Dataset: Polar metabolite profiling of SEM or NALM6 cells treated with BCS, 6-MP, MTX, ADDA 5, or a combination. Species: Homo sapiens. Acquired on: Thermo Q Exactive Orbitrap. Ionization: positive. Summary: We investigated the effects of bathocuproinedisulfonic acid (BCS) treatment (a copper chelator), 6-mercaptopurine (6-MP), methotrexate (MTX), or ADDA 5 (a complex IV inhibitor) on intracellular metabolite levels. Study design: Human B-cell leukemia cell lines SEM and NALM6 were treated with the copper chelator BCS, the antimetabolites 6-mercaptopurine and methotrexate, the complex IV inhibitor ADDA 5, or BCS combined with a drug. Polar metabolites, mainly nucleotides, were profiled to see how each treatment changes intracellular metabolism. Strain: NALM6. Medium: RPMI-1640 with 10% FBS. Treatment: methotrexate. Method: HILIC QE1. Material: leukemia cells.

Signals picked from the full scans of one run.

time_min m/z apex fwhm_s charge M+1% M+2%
6.10 416.129 2.4e5 11 - - -
6.10 301.102 2.2e5 27 - - -
6.10 310.066 2.2e5 8 - - -
6.10 217.118 2.0e5 14 - - -
6.10 289.055 2.0e5 29 - - -
6.10 244.093 1.9e5 14 - - -
6.10 373.124 1.9e5 13 - - -
6.10 297.069 1.9e5 18 - - -
6.10 367.059 1.9e5 10 - - -
6.10 272.076 1.9e5 56 - - -
6.10 255.061 1.8e5 18 - - -
6.10 398.119 1.7e5 10 - - -
6.10 540.091 1.7e5 10 - - -
6.10 524.041 1.7e5 8 - - -
6.10 504.070 1.6e5 10 - - -
6.10 311.087 1.4e5 16 - - -
6.10 409.085 1.4e5 13 - - -
6.12 306.081 8.7e5 16 - - -
6.12 127.050 8.5e5 16 - - -
6.12 344.108 8.2e5 14 - - -
6.12 70.065 7.6e5 29 - - -
6.12 213.086 7.6e5 21 - - -
6.12 204.086 6.8e5 56 - - -
6.12 211.071 6.3e5 18 - - -
6.12 415.097 5.2e5 14 - - -
6.12 395.129 4.6e5 8 - - -
6.12 156.065 3.8e5 29 - - -
6.12 375.103 3.5e5 14 - - -
6.12 221.113 3.5e5 64 - - -
6.12 341.097 3.5e5 14 - - -
6.12 161.092 3.4e5 26 - - -
6.12 433.108 3.3e5 16 - - -
6.12 120.069 2.9e5 22 - - -
6.12 279.058 2.9e5 14 - - -
6.12 187.107 2.9e5 13 - - -
6.12 215.102 2.7e5 45 - - -
6.12 272.087 2.6e5 18 - - -
6.12 640.035 2.5e5 6 - - -
6.12 333.128 2.5e5 40 - - -
6.12 389.118 2.4e5 19 - - -
